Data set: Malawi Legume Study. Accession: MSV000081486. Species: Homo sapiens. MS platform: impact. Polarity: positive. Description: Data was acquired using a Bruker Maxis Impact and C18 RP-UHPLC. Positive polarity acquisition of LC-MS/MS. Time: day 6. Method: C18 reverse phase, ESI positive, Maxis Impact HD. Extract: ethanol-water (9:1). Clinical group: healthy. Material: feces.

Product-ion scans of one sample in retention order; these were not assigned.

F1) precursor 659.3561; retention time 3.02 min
<pre>
  87.0277 -- 11
  120.0784 -- 13
  129.0621 -- 11
  181.0901 -- 11
  226.1528 -- 27
  228.0935 -- 20
  229.1574 -- 44
  268.1294 -- 13
  269.1309 -- 12
  315.1440 -- 11
  367.6660 -- 12
  377.6765 -- 11
  424.7473 -- 11
  464.9112 -- 15
  493.7838 -- 21
  536.8069 -- 18
  537.3032 -- 14
  546.1723 -- 12
  590.9720 -- 13
  593.8053 -- 18
  639.9185 -- 12
  659.3541 -- 100
</pre>

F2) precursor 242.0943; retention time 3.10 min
<pre>
  86.0780 -- 6
  104.9963 -- 7
  105.0711 -- 7
  129.1347 -- 6
  136.0524 -- 7
  137.0585 -- 17
  145.1340 -- 6
  160.9898 -- 9
  161.9962 -- 6
  170.0323 -- 6
  179.0063 -- 14
  187.0456 -- 7
  192.0885 -- 9
  192.9972 -- 7
  198.0775 -- 9
  205.0580 -- 7
  213.0816 -- 7
  215.0240 -- 10
  222.0815 -- 7
  235.1021 -- 10
  238.0474 -- 6
  242.0943 -- 100
</pre>

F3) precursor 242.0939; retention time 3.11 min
<pre>
  113.0843 -- 4
  137.0585 -- 31
  151.0381 -- 4
  156.0366 -- 5
  160.9903 -- 12
  161.0679 -- 4
  165.0591 -- 4
  171.0562 -- 6
  179.0012 -- 29
  189.0796 -- 6
  191.0636 -- 4
  192.0807 -- 4
  197.0139 -- 8
  198.0142 -- 5
  201.0605 -- 5
  215.0269 -- 7
  222.0768 -- 9
  223.0803 -- 7
  226.0159 -- 5
  229.0803 -- 4
  237.0345 -- 7
  242.0937 -- 100
</pre>

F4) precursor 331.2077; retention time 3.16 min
<pre>
  88.0381 -- 6
  109.0311 -- 6
  124.0758 -- 7
  149.0596 -- 31
  168.9821 -- 6
  183.0447 -- 6
  187.1117 -- 10
  206.1281 -- 7
  248.9573 -- 7
  249.0652 -- 6
  264.8827 -- 6
  269.8951 -- 8
  279.9905 -- 6
  282.1640 -- 7
  289.9980 -- 6
  293.1560 -- 8
  298.0041 -- 7
  301.1680 -- 7
  311.0665 -- 7
  329.1935 -- 16
  329.2415 -- 7
  331.2083 -- 100
</pre>

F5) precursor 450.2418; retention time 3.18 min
<pre>
  86.0959 -- 17
  143.1164 -- 12
  163.0577 -- 10
  180.0998 -- 11
  195.0577 -- 12
  215.9554 -- 10
  258.9077 -- 13
  266.1011 -- 14
  279.9808 -- 12
  280.0755 -- 14
  308.1166 -- 15
  346.9652 -- 16
  348.1286 -- 12
  380.0302 -- 13
  384.4225 -- 11
  432.3078 -- 10
  439.2387 -- 17
  447.7364 -- 20
  447.9038 -- 10
  448.1945 -- 13
  448.7375 -- 16
  450.2389 -- 100
</pre>

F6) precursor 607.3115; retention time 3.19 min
<pre>
  164.0741 -- 12
  192.9575 -- 9
  195.9557 -- 11
  196.0973 -- 9
  213.9769 -- 10
  219.1293 -- 9
  249.1795 -- 13
  255.9121 -- 9
  269.1275 -- 13
  270.0706 -- 9
  326.0073 -- 9
  342.1488 -- 11
  343.1635 -- 100
  344.1700 -- 27
  365.1229 -- 9
  417.4451 -- 9
  465.8865 -- 10
  482.2264 -- 13
  542.7989 -- 9
  567.2896 -- 10
  572.2114 -- 12
  607.3072 -- 61
</pre>

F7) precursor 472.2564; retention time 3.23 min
<pre>
  86.0943 -- 9
  87.0483 -- 11
  120.0762 -- 9
  143.1225 -- 12
  144.0749 -- 10
  180.1145 -- 13
  195.1131 -- 17
  200.0849 -- 10
  232.1333 -- 9
  258.1415 -- 14
  298.1605 -- 10
  301.1096 -- 10
  303.1737 -- 16
  335.9760 -- 10
  354.4189 -- 10
  355.2589 -- 9
  421.1133 -- 10
  432.8758 -- 11
  456.1563 -- 10
  469.2480 -- 26
  470.2557 -- 10
  472.2578 -- 100
</pre>

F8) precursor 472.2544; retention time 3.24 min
<pre>
  99.9847 -- 14
  145.0590 -- 9
  175.1026 -- 12
  187.1054 -- 9
  195.1044 -- 12
  217.1631 -- 10
  240.0251 -- 9
  254.1531 -- 10
  272.1721 -- 11
  276.0533 -- 10
  291.2151 -- 9
  298.0872 -- 10
  303.1683 -- 13
  315.1702 -- 12
  365.6909 -- 10
  387.6630 -- 10
  407.7061 -- 15
  423.9943 -- 13
  437.1965 -- 9
  458.2274 -- 10
  469.2447 -- 19
  472.2566 -- 100
</pre>

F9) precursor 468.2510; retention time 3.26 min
<pre>
  89.0584 -- 13
  136.0774 -- 13
  140.0699 -- 11
  212.1251 -- 9
  222.7463 -- 8
  269.1240 -- 11
  285.1578 -- 54
  310.1746 -- 9
  325.0642 -- 9
  332.0494 -- 10
  343.1628 -- 11
  344.1720 -- 100
  345.1757 -- 12
  347.1985 -- 13
  353.2481 -- 8
  369.1090 -- 9
  371.2390 -- 13
  383.0284 -- 10
  422.0292 -- 8
  425.0928 -- 8
  466.2815 -- 9
  468.2493 -- 95
</pre>

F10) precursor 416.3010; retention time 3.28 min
<pre>
  86.0946 -- 6
  123.1161 -- 18
  125.0964 -- 9
  130.0696 -- 6
  133.0992 -- 6
  173.0666 -- 6
  209.1931 -- 6
  233.1068 -- 6
  257.0813 -- 6
  277.1558 -- 9
  280.9022 -- 6
  289.0895 -- 8
  307.8194 -- 6
  313.0008 -- 6
  325.1302 -- 6
  325.1761 -- 6
  353.1546 -- 7
  384.7361 -- 8
  391.1288 -- 7
  414.2311 -- 6
  414.2726 -- 9
  416.3007 -- 100
</pre>

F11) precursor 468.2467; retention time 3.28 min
<pre>
  83.0879 -- 7
  147.0778 -- 5
  211.1207 -- 11
  212.1309 -- 12
  215.9728 -- 5
  225.1466 -- 7
  269.1278 -- 7
  270.1373 -- 9
  271.1404 -- 16
  285.1584 -- 28
  286.1602 -- 7
  341.0866 -- 6
  343.1616 -- 31
  344.1735 -- 100
  345.1808 -- 25
  346.1876 -- 5
  410.1205 -- 6
  433.6694 -- 5
  450.2754 -- 6
  457.2614 -- 5
  465.2110 -- 7
  468.2464 -- 98
</pre>

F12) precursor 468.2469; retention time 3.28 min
<pre>
  150.0607 -- 3
  178.0792 -- 3
  197.1078 -- 10
  211.1207 -- 6
  212.1288 -- 12
  225.1302 -- 4
  263.1481 -- 3
  269.1291 -- 6
  270.1356 -- 5
  271.1428 -- 4
  283.0107 -- 3
  285.1241 -- 4
  285.1597 -- 26
  329.1483 -- 3
  341.0806 -- 5
  343.1621 -- 16
  344.1708 -- 64
  345.1744 -- 14
  450.2942 -- 4
  466.2301 -- 3
  466.2740 -- 7
  468.2457 -- 100
</pre>

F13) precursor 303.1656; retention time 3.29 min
<pre>
  96.0796 -- 3
  109.0519 -- 3
  120.0807 -- 12
  124.0740 -- 17
  127.0788 -- 3
  133.0700 -- 4
  135.1123 -- 3
  138.0929 -- 7
  151.0295 -- 5
  168.0762 -- 5
  180.1009 -- 100
  181.1052 -- 12
  190.0994 -- 4
  194.9318 -- 4
  200.9794 -- 3
  209.0060 -- 3
  226.0612 -- 5
  240.1071 -- 3
  257.1242 -- 7
  285.1230 -- 21
  286.1239 -- 3
  303.1702 -- 17
</pre>

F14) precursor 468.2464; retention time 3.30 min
<pre>
  110.0749 -- 3
  195.0927 -- 3
  210.1142 -- 4
  211.1039 -- 3
  211.1236 -- 10
  212.1370 -- 6
  225.1376 -- 9
  269.1177 -- 4
  270.1335 -- 6
  271.1391 -- 12
  272.1432 -- 4
  284.1529 -- 7
  285.1611 -- 30
  286.1608 -- 7
  343.1608 -- 18
  344.1713 -- 100
  345.1746 -- 16
  465.1882 -- 3
  466.2853 -- 5
  468.2464 -- 84
</pre>

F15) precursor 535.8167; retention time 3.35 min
<pre>
  133.0859 -- 92
  187.1081 -- 41
  188.1063 -- 77
  206.0784 -- 40
  210.1178 -- 95
  221.1182 -- 61
  232.1245 -- 54
  236.1594 -- 52
  256.8173 -- 49
  315.1782 -- 40
  342.9744 -- 42
  357.1591 -- 41
  363.4106 -- 42
  398.2561 -- 45
  410.1161 -- 42
  446.0078 -- 41
  463.3774 -- 55
  481.2470 -- 43
  500.5979 -- 45
  514.5505 -- 49
  527.3020 -- 100
  530.1960 -- 46
</pre>

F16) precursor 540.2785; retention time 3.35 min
<pre>
  120.0775 -- 9
  127.1134 -- 4
  207.0527 -- 5
  211.1391 -- 5
  213.0541 -- 5
  214.9576 -- 6
  228.9669 -- 5
  234.1328 -- 6
  264.1359 -- 5
  313.1542 -- 17
  337.8676 -- 6
  349.9991 -- 6
  375.1884 -- 6
  378.0168 -- 5
  392.9524 -- 5
  415.1753 -- 5
  448.9455 -- 4
  459.3286 -- 5
  507.8980 -- 5
  514.1989 -- 6
  537.9408 -- 5
  538.2950 -- 100
</pre>

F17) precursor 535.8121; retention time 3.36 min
<pre>
  84.0405 -- 93
  89.0603 -- 64
  105.0401 -- 68
  118.0841 -- 55
  133.0869 -- 95
  169.1008 -- 79
  177.1089 -- 55
  188.1073 -- 66
  215.1379 -- 82
  252.1599 -- 57
  304.1726 -- 100
  315.0999 -- 70
  323.0789 -- 59
  370.2451 -- 82
  379.1309 -- 64
  415.1158 -- 80
  430.5178 -- 59
  437.2732 -- 70
  451.1797 -- 88
  457.1859 -- 80
  500.2476 -- 88
  528.2820 -- 64
</pre>

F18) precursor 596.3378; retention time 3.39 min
<pre>
  177.1167 -- 10
  195.1118 -- 17
  210.9867 -- 13
  216.8688 -- 13
  221.1287 -- 13
  244.9631 -- 10
  249.1528 -- 11
  296.0720 -- 10
  300.0853 -- 13
  307.1861 -- 11
  351.0363 -- 12
  368.8797 -- 11
  369.7852 -- 10
  405.9861 -- 11
  471.1357 -- 11
  471.2569 -- 36
  477.0602 -- 10
  539.3226 -- 10
  560.2974 -- 12
  560.7869 -- 10
  594.3215 -- 11
  596.3438 -- 100
</pre>

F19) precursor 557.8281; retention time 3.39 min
<pre>
  89.0580 -- 64
  89.1081 -- 40
  206.0836 -- 42
  210.1155 -- 40
  269.1252 -- 68
  276.1511 -- 42
  326.3903 -- 42
  349.0767 -- 44
  367.4135 -- 40
  401.7293 -- 52
  402.0651 -- 48
  442.3017 -- 48
  457.7643 -- 42
  461.0540 -- 52
  463.2542 -- 43
  507.7167 -- 42
  508.6606 -- 49
  537.0988 -- 65
  549.2731 -- 42
  549.3134 -- 100
  549.8058 -- 84
  555.2899 -- 48
</pre>

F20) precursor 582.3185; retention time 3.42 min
<pre>
  89.0602 -- 6
  185.1192 -- 3
  187.1034 -- 4
  188.1509 -- 4
  210.1127 -- 9
  231.1217 -- 4
  282.0955 -- 4
  435.0437 -- 4
  455.2749 -- 4
  473.2890 -- 3
  474.0563 -- 4
  485.0564 -- 4
  530.2303 -- 5
  540.2028 -- 4
  558.2391 -- 5
  571.8268 -- 5
  577.2934 -- 5
  579.2899 -- 6
  579.8134 -- 12
  579.8391 -- 12
  580.3429 -- 9
  582.3215 -- 100
</pre>

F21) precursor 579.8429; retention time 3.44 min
<pre>
  89.0581 -- 85
  124.9762 -- 73
  133.0822 -- 93
  168.9798 -- 80
  177.1220 -- 88
  201.1210 -- 78
  221.9431 -- 80
  222.8817 -- 85
  232.1381 -- 90
  233.0664 -- 78
  282.0268 -- 73
  286.9815 -- 93
  334.1605 -- 83
  400.4518 -- 93
  421.0778 -- 80
  481.7355 -- 90
  502.3214 -- 76
  504.2417 -- 85
  505.2293 -- 100
  533.2618 -- 93
  540.2192 -- 80
  576.7672 -- 93
</pre>

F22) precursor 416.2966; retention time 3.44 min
<pre>
  95.0865 -- 4
  101.0676 -- 4
  123.1142 -- 4
  127.0806 -- 4
  139.1105 -- 4
  173.0306 -- 4
  219.0938 -- 14
  233.1140 -- 5
  234.1211 -- 6
  235.1214 -- 7
  249.1425 -- 7
  271.7072 -- 4
  289.3379 -- 4
  294.1362 -- 100
  295.1348 -- 8
  349.2210 -- 4
  355.0547 -- 4
  379.6991 -- 4
  390.8999 -- 4
  400.1259 -- 4
  413.6784 -- 5
  416.2979 -- 88
</pre>

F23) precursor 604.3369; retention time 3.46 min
<pre>
  86.0970 -- 5
  120.0803 -- 6
  133.0844 -- 6
  142.9389 -- 4
  166.0875 -- 5
  179.1194 -- 5
  229.0346 -- 4
  231.1132 -- 5
  247.1181 -- 5
  299.1413 -- 5
  306.1714 -- 5
  307.1796 -- 5
  327.1884 -- 6
  358.1560 -- 5
  359.1599 -- 7
  518.0734 -- 4
  593.2213 -- 4
  593.3442 -- 6
  601.3151 -- 6
  601.8531 -- 8
  602.3349 -- 5
  604.3325 -- 100
</pre>

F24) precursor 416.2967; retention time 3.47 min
<pre>
  81.0659 -- 4
  85.0268 -- 9
  109.0972 -- 7
  144.1004 -- 7
  163.0393 -- 5
  188.1076 -- 5
  233.1088 -- 6
  235.1216 -- 4
  236.0879 -- 4
  259.1267 -- 4
  290.1058 -- 6
  292.2184 -- 6
  294.0888 -- 5
  294.1328 -- 65
  295.1325 -- 10
  310.0758 -- 5
  331.2216 -- 5
  336.2573 -- 5
  392.2803 -- 5
  398.1070 -- 5
  414.2823 -- 5
  416.2978 -- 100
</pre>

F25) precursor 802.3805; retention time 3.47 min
<pre>
  125.0695 -- 7
  130.0645 -- 6
  159.0928 -- 10
  169.0749 -- 4
  170.0623 -- 5
  183.1108 -- 4
  211.1232 -- 6
  228.1361 -- 7
  229.1187 -- 5
  246.1335 -- 12
  256.1444 -- 15
  257.1419 -- 4
  274.1170 -- 7
  284.1381 -- 19
  285.1409 -- 7
  301.1631 -- 5
  371.1725 -- 5
  412.1956 -- 18
  432.2195 -- 5
  529.2752 -- 51
  530.2731 -- 20
  802.3809 -- 100
</pre>

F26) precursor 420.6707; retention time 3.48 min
<pre>
  124.0784 -- 9
  130.0643 -- 17
  149.0216 -- 10
  171.0029 -- 9
  180.1018 -- 14
  189.1026 -- 12
  194.7788 -- 10
  235.1195 -- 12
  240.1120 -- 13
  241.0407 -- 10
  244.1020 -- 12
  249.1392 -- 14
  255.2127 -- 12
  294.1355 -- 96
  295.1362 -- 28
  313.0931 -- 10
  331.2013 -- 13
  360.1786 -- 10
  365.1260 -- 10
  405.6562 -- 12
  418.2144 -- 46
  420.6698 -- 100
</pre>

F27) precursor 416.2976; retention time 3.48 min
<pre>
  93.0688 -- 5
  95.0818 -- 8
  115.0777 -- 5
  121.0810 -- 5
  121.0982 -- 7
  123.0776 -- 5
  130.0597 -- 6
  149.0635 -- 7
  178.0350 -- 5
  218.1004 -- 5
  233.1126 -- 6
  234.1141 -- 5
  235.1162 -- 11
  237.1816 -- 7
  241.1390 -- 6
  253.1116 -- 6
  282.0766 -- 5
  292.1046 -- 7
  294.1346 -- 33
  362.2030 -- 6
  395.3079 -- 6
  416.2964 -- 100
</pre>

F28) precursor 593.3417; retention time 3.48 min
<pre>
  164.0710 -- 21
  166.0890 -- 20
  175.0694 -- 11
  188.1012 -- 14
  198.0759 -- 14
  203.1150 -- 11
  211.1115 -- 15
  283.1429 -- 13
  326.8730 -- 12
  335.1975 -- 13
  343.1664 -- 100
  344.1521 -- 11
  399.2008 -- 12
  401.1888 -- 14
  401.4708 -- 13
  418.9564 -- 13
  420.6635 -- 11
  468.2474 -- 19
  507.9895 -- 19
  572.2466 -- 12
  590.3188 -- 13
  591.3056 -- 85
</pre>

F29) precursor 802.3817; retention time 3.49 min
<pre>
  115.0500 -- 4
  125.0708 -- 8
  132.0802 -- 4
  159.0920 -- 10
  170.0593 -- 9
  187.0873 -- 8
  228.1374 -- 4
  246.1438 -- 13
  256.1452 -- 20
  274.1182 -- 8
  283.1334 -- 4
  284.1377 -- 21
  285.1473 -- 7
  371.1582 -- 4
  398.1724 -- 5
  412.1978 -- 23
  413.1796 -- 5
  415.1955 -- 4
  432.2351 -- 4
  529.2724 -- 45
  530.2780 -- 20
  802.3805 -- 100
</pre>

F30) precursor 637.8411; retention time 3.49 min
<pre>
  120.0767 -- 21
  133.0891 -- 11
  186.0840 -- 14
  198.1208 -- 14
  229.1556 -- 100
  261.1181 -- 14
  300.1805 -- 11
  315.1313 -- 13
  327.1825 -- 17
  341.2029 -- 19
  345.1400 -- 65
  355.1550 -- 17
  486.2706 -- 21
  510.2177 -- 11
  545.2861 -- 16
  546.3040 -- 14
  583.3061 -- 35
  597.9660 -- 15
  606.0890 -- 14
  623.3098 -- 12
  634.3412 -- 12
  635.8224 -- 12
</pre>

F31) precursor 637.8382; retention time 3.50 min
<pre>
  126.0265 -- 6
  168.0718 -- 6
  185.1652 -- 13
  213.1557 -- 15
  229.1534 -- 100
  230.1548 -- 10
  270.1699 -- 6
  303.1357 -- 6
  333.1541 -- 6
  334.1541 -- 8
  338.1338 -- 6
  345.1388 -- 10
  355.1601 -- 11
  358.1898 -- 6
  436.2120 -- 6
  459.1963 -- 6
  497.2157 -- 7
  517.1705 -- 7
  545.3056 -- 13
  546.3090 -- 15
  583.3015 -- 36
  584.3149 -- 12
</pre>

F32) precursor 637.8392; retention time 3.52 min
<pre>
  89.0609 -- 23
  133.0853 -- 21
  177.1139 -- 12
  185.1669 -- 12
  188.1041 -- 14
  199.1267 -- 12
  210.1160 -- 13
  226.1322 -- 10
  229.1513 -- 100
  230.1538 -- 16
  276.1530 -- 11
  333.1504 -- 9
  345.1371 -- 20
  346.1463 -- 13
  358.1980 -- 9
  468.2430 -- 11
  480.2245 -- 9
  502.2338 -- 12
  545.3117 -- 26
  546.3074 -- 9
  583.3040 -- 41
  584.3111 -- 10
</pre>

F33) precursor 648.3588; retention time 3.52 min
<pre>
  120.0529 -- 5
  133.0889 -- 9
  144.0787 -- 4
  180.0996 -- 7
  229.1558 -- 5
  231.1144 -- 6
  246.0826 -- 4
  253.0883 -- 4
  273.1102 -- 5
  337.1026 -- 12
  465.0726 -- 5
  526.9761 -- 5
  539.8727 -- 5
  542.2136 -- 6
  542.5688 -- 6
  617.5790 -- 4
  638.3610 -- 7
  645.3546 -- 9
  645.3970 -- 5
  645.8766 -- 18
  646.3732 -- 8
  648.3564 -- 100
</pre>

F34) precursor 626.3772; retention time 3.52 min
<pre>
  80.0530 -- 5
  89.0590 -- 21
  133.0856 -- 16
  155.1009 -- 10
  177.1102 -- 11
  180.0976 -- 6
  243.9464 -- 6
  246.9195 -- 7
  265.1669 -- 6
  289.9388 -- 8
  290.9308 -- 5
  352.9651 -- 7
  397.9509 -- 5
  456.9786 -- 6
  558.9987 -- 6
  605.1640 -- 7
  621.9940 -- 5
  622.0285 -- 9
  623.0266 -- 100
  623.9046 -- 6
  624.0297 -- 42
  624.3317 -- 6
</pre>

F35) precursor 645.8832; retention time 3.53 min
<pre>
  89.0606 -- 32
  157.0489 -- 29
  169.0352 -- 21
  180.1009 -- 33
  199.0967 -- 25
  216.9776 -- 22
  425.8433 -- 24
  432.6878 -- 23
  434.1505 -- 22
  482.1698 -- 23
  488.7262 -- 23
  506.0808 -- 23
  516.3164 -- 22
  519.1850 -- 23
  524.5553 -- 25
  551.1719 -- 23
  564.8041 -- 22
  583.3057 -- 23
  596.2662 -- 21
  643.9064 -- 42
  644.0104 -- 100
  645.8884 -- 59
</pre>

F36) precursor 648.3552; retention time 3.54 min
<pre>
  127.0381 -- 12
  175.0951 -- 10
  177.1091 -- 9
  199.1241 -- 10
  232.1356 -- 10
  246.9730 -- 9
  350.1064 -- 9
  351.1843 -- 9
  383.3014 -- 9
  398.1854 -- 10
  456.0540 -- 9
  473.0360 -- 10
  482.9352 -- 9
  505.7497 -- 11
  547.5867 -- 11
  574.1492 -- 9
  633.6616 -- 10
  637.3680 -- 9
  637.8825 -- 11
  645.0796 -- 11
  646.3592 -- 9
  648.3627 -- 100
</pre>

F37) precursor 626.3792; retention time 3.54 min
<pre>
  89.0589 -- 10
  113.0599 -- 7
  133.0840 -- 6
  159.0900 -- 7
  177.1137 -- 5
  180.1019 -- 9
  199.1264 -- 7
  247.9293 -- 6
  289.9455 -- 7
  303.1704 -- 15
  332.9471 -- 6
  343.1653 -- 7
  344.1733 -- 6
  541.0132 -- 12
  586.3477 -- 5
  622.0219 -- 13
  622.9353 -- 9
  623.0301 -- 100
  623.1583 -- 8
  623.2826 -- 6
  624.0281 -- 30
  624.0907 -- 6
</pre>

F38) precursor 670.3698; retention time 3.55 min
<pre>
  89.0586 -- 11
  133.0883 -- 17
  177.1119 -- 14
  298.0848 -- 9
  324.2032 -- 9
  328.1439 -- 10
  354.1008 -- 9
  437.0236 -- 10
  440.9192 -- 9
  451.2877 -- 9
  536.7603 -- 9
  540.1838 -- 9
  563.1564 -- 10
  600.3022 -- 10
  659.3920 -- 16
  667.3130 -- 20
  667.3629 -- 9
  667.8908 -- 25
  668.2918 -- 13
  668.3298 -- 13
  668.3931 -- 26
  670.3746 -- 100
</pre>

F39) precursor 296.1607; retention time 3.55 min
<pre>
  121.0997 -- 9
  124.0740 -- 100
  125.0822 -- 45
  127.0579 -- 8
  140.9498 -- 8
  158.9308 -- 8
  161.0986 -- 8
  175.0766 -- 8
  180.0972 -- 19
  202.0126 -- 8
  208.1106 -- 9
  212.1281 -- 9
  215.0174 -- 9
  225.1381 -- 10
  237.1203 -- 10
  249.1129 -- 8
  265.9171 -- 12
  268.2722 -- 8
  277.2307 -- 8
  282.1452 -- 11
  285.1503 -- 11
  296.1592 -- 56
</pre>

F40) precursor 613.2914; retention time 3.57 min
<pre>
  120.0791 -- 7
  151.0412 -- 9
  313.1494 -- 9
  319.1069 -- 7
  321.1582 -- 16
  325.1440 -- 7
  343.1632 -- 25
  351.1408 -- 7
  365.1441 -- 50
  366.1476 -- 22
  381.0917 -- 7
  399.1212 -- 8
  415.1835 -- 6
  428.1631 -- 7
  446.1211 -- 6
  469.2572 -- 10
  490.2243 -- 21
  591.3151 -- 7
  609.4977 -- 6
  610.2510 -- 7
  610.7482 -- 14
  613.2955 -- 100
</pre>

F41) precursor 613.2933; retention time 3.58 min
<pre>
  86.0956 -- 5
  128.0651 -- 4
  202.0854 -- 9
  321.1548 -- 14
  325.1448 -- 10
  333.1240 -- 4
  343.1617 -- 12
  344.1658 -- 11
  365.1450 -- 72
  366.1468 -- 18
  490.2293 -- 26
  491.2296 -- 7
  498.2279 -- 4
  506.1867 -- 5
  526.0511 -- 4
  591.3166 -- 14
  592.3221 -- 9
  609.7607 -- 8
  610.2613 -- 6
  610.3222 -- 6
  610.7498 -- 5
  613.2987 -- 100
</pre>

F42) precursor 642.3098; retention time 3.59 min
<pre>
  86.0945 -- 4
  293.2302 -- 6
  306.1505 -- 4
  329.1535 -- 4
  342.0912 -- 4
  343.1620 -- 17
  345.1439 -- 4
  357.1111 -- 5
  392.1086 -- 5
  395.0122 -- 5
  422.5146 -- 4
  506.1929 -- 5
  514.2626 -- 4
  567.9377 -- 4
  591.3091 -- 8
  592.3199 -- 4
  601.6803 -- 4
  629.2721 -- 9
  637.2822 -- 4
  639.3115 -- 5
  640.2706 -- 5
  642.3106 -- 100
</pre>

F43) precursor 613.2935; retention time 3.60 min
<pre>
  188.1058 -- 6
  321.1599 -- 11
  325.1489 -- 5
  343.1682 -- 13
  365.1418 -- 64
  366.1476 -- 23
  399.1245 -- 8
  401.1316 -- 4
  447.2493 -- 4
  489.1792 -- 4
  489.2198 -- 4
  490.2266 -- 14
  491.2262 -- 8
  506.1842 -- 6
  591.3033 -- 8
  609.7463 -- 5
  609.7685 -- 5
  610.2563 -- 8
  610.3503 -- 5
  610.7672 -- 5
  611.3029 -- 5
  613.2878 -- 100
</pre>

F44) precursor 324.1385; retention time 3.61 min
<pre>
  124.0743 -- 46
  125.0826 -- 22
  126.0890 -- 10
  137.0572 -- 18
  157.0756 -- 12
  200.0667 -- 12
  201.0785 -- 12
  214.1088 -- 10
  222.1045 -- 10
  224.1065 -- 10
  245.1275 -- 12
  249.1301 -- 12
  249.1557 -- 20
  262.1036 -- 12
  269.1410 -- 11
  270.0802 -- 10
  272.0775 -- 10
  301.1199 -- 12
  313.6636 -- 11
  315.1367 -- 16
  321.0983 -- 19
  324.1355 -- 100
</pre>

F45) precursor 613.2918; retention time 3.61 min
<pre>
  180.1064 -- 4
  187.1078 -- 3
  202.0821 -- 5
  268.0641 -- 3
  313.1473 -- 4
  321.1491 -- 9
  325.1426 -- 4
  343.1628 -- 27
  344.1645 -- 4
  365.1455 -- 60
  366.1469 -- 18
  367.1571 -- 7
  399.1181 -- 9
  490.1709 -- 4
  490.2285 -- 22
  491.2150 -- 3
  591.3135 -- 11
  592.3146 -- 5
  609.7738 -- 4
  610.2664 -- 5
  610.3754 -- 4
  613.2935 -- 100
</pre>

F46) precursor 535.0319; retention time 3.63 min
<pre>
  188.0737 -- 17
  199.9688 -- 7
  201.9570 -- 10
  247.0601 -- 10
  300.9924 -- 9
  301.9808 -- 18
  302.9867 -- 51
  303.9908 -- 11
  311.9675 -- 8
  319.9745 -- 9
  348.9706 -- 30
  411.2176 -- 8
  429.2316 -- 9
  445.2155 -- 9
  481.2568 -- 14
  482.2455 -- 10
  483.2570 -- 29
  509.2325 -- 10
  511.2482 -- 23
  520.6276 -- 8
  533.2898 -- 10
  535.0319 -- 100
</pre>

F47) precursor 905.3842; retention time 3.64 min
<pre>
  217.0853 -- 3
  320.0614 -- 4
  355.2633 -- 4
  418.1705 -- 4
  434.1516 -- 4
  560.0537 -- 3
  591.3056 -- 8
  597.1079 -- 5
  597.2253 -- 7
  639.2174 -- 4
  667.3235 -- 5
  702.7337 -- 4
  721.3608 -- 4
  757.6003 -- 3
  767.3268 -- 4
  767.3702 -- 4
  862.3942 -- 3
  875.3406 -- 4
  901.6392 -- 3
  903.1674 -- 4
  903.3695 -- 5
  905.3863 -- 100
</pre>

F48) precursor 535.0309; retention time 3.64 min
<pre>
  188.0782 -- 13
  201.9638 -- 15
  219.0764 -- 13
  241.1396 -- 15
  302.9875 -- 62
  303.9895 -- 15
  304.1310 -- 16
  348.9592 -- 19
  411.1532 -- 14
  411.2213 -- 20
  429.2239 -- 31
  447.2396 -- 39
  448.2410 -- 29
  465.2473 -- 69
  466.2596 -- 14
  481.2422 -- 16
  483.2582 -- 37
  484.2701 -- 16
  511.2559 -- 100
  512.2485 -- 26
  529.2536 -- 17
  535.0272 -- 76
</pre>

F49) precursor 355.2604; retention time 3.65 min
<pre>
  81.0680 -- 17
  131.0077 -- 7
  133.1006 -- 10
  134.1023 -- 12
  145.0984 -- 18
  164.1519 -- 8
  167.1052 -- 11
  171.1172 -- 14
  183.1181 -- 9
  189.1223 -- 9
  193.1208 -- 12
  225.1621 -- 13
  227.1442 -- 7
  245.1560 -- 7
  245.1892 -- 7
  255.2070 -- 8
  302.1131 -- 9
  306.1185 -- 8
  316.1849 -- 7
  337.2480 -- 19
  353.2492 -- 19
  355.2599 -- 100
</pre>

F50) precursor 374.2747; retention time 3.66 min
<pre>
  119.0867 -- 18
  121.0995 -- 7
  133.0993 -- 6
  145.0977 -- 8
  147.1182 -- 12
  159.1156 -- 9
  161.1319 -- 13
  167.1115 -- 6
  207.1373 -- 11
  209.1493 -- 7
  211.1459 -- 11
  213.1621 -- 8
  214.1676 -- 7
  235.1734 -- 6
  245.1519 -- 7
  247.1696 -- 6
  259.1698 -- 7
  319.2433 -- 6
  337.2503 -- 31
  355.2589 -- 100
  356.2596 -- 31
  374.2764 -- 27
</pre>

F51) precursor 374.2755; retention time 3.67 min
<pre>
  95.0834 -- 10
  107.0839 -- 8
  119.0823 -- 8
  133.0968 -- 8
  145.1042 -- 17
  146.1044 -- 8
  147.1135 -- 15
  157.0930 -- 7
  159.1128 -- 21
  166.0822 -- 9
  169.0973 -- 7
  173.1287 -- 8
  207.1363 -- 10
  211.1499 -- 11
  213.1594 -- 10
  247.1688 -- 13
  313.2013 -- 8
  319.2335 -- 11
  337.2478 -- 43
  355.2588 -- 100
  356.2612 -- 44
  374.2719 -- 29
</pre>

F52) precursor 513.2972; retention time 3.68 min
<pre>
  80.0547 -- 21
  89.0582 -- 81
  102.0674 -- 15
  117.0898 -- 17
  124.0788 -- 61
  131.0660 -- 15
  133.0855 -- 100
  144.0757 -- 71
  146.0902 -- 42
  155.0961 -- 35
  166.0886 -- 65
  177.1093 -- 50
  188.1055 -- 43
  199.1242 -- 22
  210.1192 -- 20
  221.1372 -- 21
  243.1535 -- 25
  301.1483 -- 15
  389.0963 -- 16
  409.4886 -- 18
  511.2756 -- 53
  511.6141 -- 43
</pre>

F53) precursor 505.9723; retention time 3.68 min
<pre>
  87.0439 -- 13
  89.0583 -- 100
  102.0659 -- 27
  117.0947 -- 13
  118.0511 -- 14
  124.0787 -- 44
  133.0838 -- 90
  146.0927 -- 20
  155.0989 -- 25
  166.0900 -- 37
  168.1092 -- 15
  175.0867 -- 13
  177.1124 -- 56
  178.1141 -- 29
  199.1242 -- 17
  221.1418 -- 22
  223.1511 -- 12
  243.1661 -- 18
  269.0507 -- 14
  371.2162 -- 16
  489.2448 -- 18
  504.2462 -- 26
</pre>

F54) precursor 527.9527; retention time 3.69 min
<pre>
  133.0780 -- 9
  144.0759 -- 13
  166.0888 -- 20
  167.1159 -- 9
  188.1033 -- 13
  211.0838 -- 9
  255.0363 -- 9
  265.1472 -- 9
  277.1596 -- 10
  324.1659 -- 10
  384.1464 -- 9
  445.1922 -- 10
  449.1027 -- 11
  466.2598 -- 9
  484.5361 -- 13
  499.5802 -- 9
  509.2333 -- 12
  521.2072 -- 9
  525.3712 -- 11
  525.9498 -- 95
  526.2864 -- 28
  527.9568 -- 100
</pre>

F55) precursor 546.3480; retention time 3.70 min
<pre>
  125.0754 -- 14
  163.1474 -- 8
  271.1420 -- 11
  337.1030 -- 10
  416.3206 -- 14
  421.2370 -- 16
  429.2999 -- 10
  483.4759 -- 10
  492.3193 -- 10
  504.4836 -- 9
  510.3273 -- 15
  526.9667 -- 10
  528.3334 -- 17
  533.6109 -- 11
  542.9576 -- 23
  543.0007 -- 10
  543.2529 -- 8
  543.2940 -- 44
  543.3643 -- 9
  543.6281 -- 24
  544.3305 -- 10
  546.3483 -- 100
</pre>

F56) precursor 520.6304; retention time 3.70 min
<pre>
  80.0543 -- 35
  87.0416 -- 15
  89.0591 -- 100
  102.0674 -- 25
  124.0781 -- 28
  133.0850 -- 83
  155.0996 -- 41
  166.0812 -- 14
  175.0971 -- 12
  177.1123 -- 41
  199.1229 -- 26
  221.1398 -- 14
  232.1272 -- 15
  265.1720 -- 16
  296.1300 -- 13
  331.1264 -- 10
  362.1378 -- 13
  378.9753 -- 11
  440.2521 -- 11
  446.1562 -- 10
  490.6657 -- 10
  505.3084 -- 11
</pre>

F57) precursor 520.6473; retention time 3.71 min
<pre>
  80.0521 -- 14
  87.0428 -- 8
  89.0586 -- 31
  90.0621 -- 12
  124.0802 -- 48
  131.0682 -- 15
  133.0848 -- 100
  146.0905 -- 18
  155.0994 -- 26
  165.1019 -- 6
  166.0870 -- 6
  177.0735 -- 7
  177.1121 -- 64
  199.1257 -- 7
  199.1863 -- 7
  219.7889 -- 7
  221.1390 -- 24
  243.1532 -- 8
  284.1493 -- 7
  427.4504 -- 7
  434.1730 -- 10
  499.1751 -- 7
</pre>

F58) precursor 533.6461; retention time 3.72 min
<pre>
  89.0567 -- 50
  102.0677 -- 20
  124.0785 -- 65
  125.0902 -- 13
  133.0862 -- 100
  142.0843 -- 19
  144.0750 -- 19
  146.0945 -- 19
  155.0978 -- 18
  164.1099 -- 23
  166.0868 -- 29
  177.1096 -- 57
  188.1025 -- 15
  199.1284 -- 20
  210.1187 -- 16
  211.1566 -- 12
  219.1199 -- 13
  221.1368 -- 52
  254.1405 -- 15
  294.8289 -- 13
  458.3119 -- 20
  531.1951 -- 15
</pre>

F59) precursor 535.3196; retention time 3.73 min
<pre>
  80.0550 -- 24
  87.0416 -- 10
  89.0588 -- 89
  102.0665 -- 28
  124.0788 -- 35
  133.0853 -- 100
  142.0903 -- 11
  146.0933 -- 45
  155.1000 -- 36
  164.1065 -- 21
  166.0908 -- 10
  168.1036 -- 26
  168.1287 -- 10
  177.1130 -- 70
  199.1231 -- 35
  207.0557 -- 9
  210.1160 -- 10
  221.1388 -- 43
  222.1421 -- 11
  223.0882 -- 10
  232.1300 -- 18
  279.8175 -- 11
</pre>

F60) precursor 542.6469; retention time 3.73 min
<pre>
  89.0582 -- 100
  117.0926 -- 14
  133.0812 -- 68
  144.0783 -- 47
  155.1027 -- 18
  166.0880 -- 38
  168.1051 -- 15
  177.1087 -- 24
  180.1001 -- 14
  188.1016 -- 29
  199.1151 -- 13
  210.1152 -- 20
  221.1353 -- 32
  232.1272 -- 19
  265.1635 -- 18
  271.1378 -- 23
  298.1683 -- 19
  304.1477 -- 17
  353.2057 -- 18
  421.2342 -- 14
  507.2884 -- 16
  540.9600 -- 17
</pre>

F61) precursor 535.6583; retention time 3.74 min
<pre>
  87.0407 -- 12
  89.0582 -- 42
  102.0655 -- 11
  124.0786 -- 36
  133.0835 -- 42
  134.0865 -- 10
  146.0948 -- 23
  148.0036 -- 17
  166.0945 -- 13
  177.1114 -- 100
  179.1165 -- 10
  188.1026 -- 11
  199.1246 -- 20
  221.1381 -- 24
  235.7926 -- 10
  243.1316 -- 14
  243.1588 -- 12
  265.1625 -- 13
  379.1468 -- 10
  459.1369 -- 11
  478.9044 -- 11
  526.5831 -- 12
</pre>

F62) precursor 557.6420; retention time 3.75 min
<pre>
  80.0521 -- 22
  89.0579 -- 48
  102.0653 -- 16
  133.0627 -- 15
  133.0866 -- 100
  134.0924 -- 14
  144.0765 -- 17
  166.0850 -- 37
  177.1123 -- 48
  188.1017 -- 31
  204.1407 -- 12
  221.1366 -- 29
  243.1399 -- 17
  254.1381 -- 15
  466.1611 -- 17
  518.2268 -- 20
  554.2363 -- 56
  555.2639 -- 16
  555.3168 -- 13
  555.6400 -- 35
  555.9778 -- 20
  557.6379 -- 77
</pre>

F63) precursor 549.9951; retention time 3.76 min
<pre>
  80.0563 -- 19
  89.0592 -- 66
  101.8608 -- 11
  102.0673 -- 19
  111.0740 -- 15
  124.0792 -- 22
  131.0687 -- 16
  133.0847 -- 89
  155.0972 -- 31
  164.1010 -- 15
  177.1107 -- 100
  215.1714 -- 11
  221.1418 -- 24
  243.1523 -- 42
  271.0543 -- 11
  368.1396 -- 12
  487.4668 -- 11
  497.3991 -- 11
  500.2110 -- 14
  547.2997 -- 25
  547.3543 -- 17
  547.4052 -- 12
</pre>
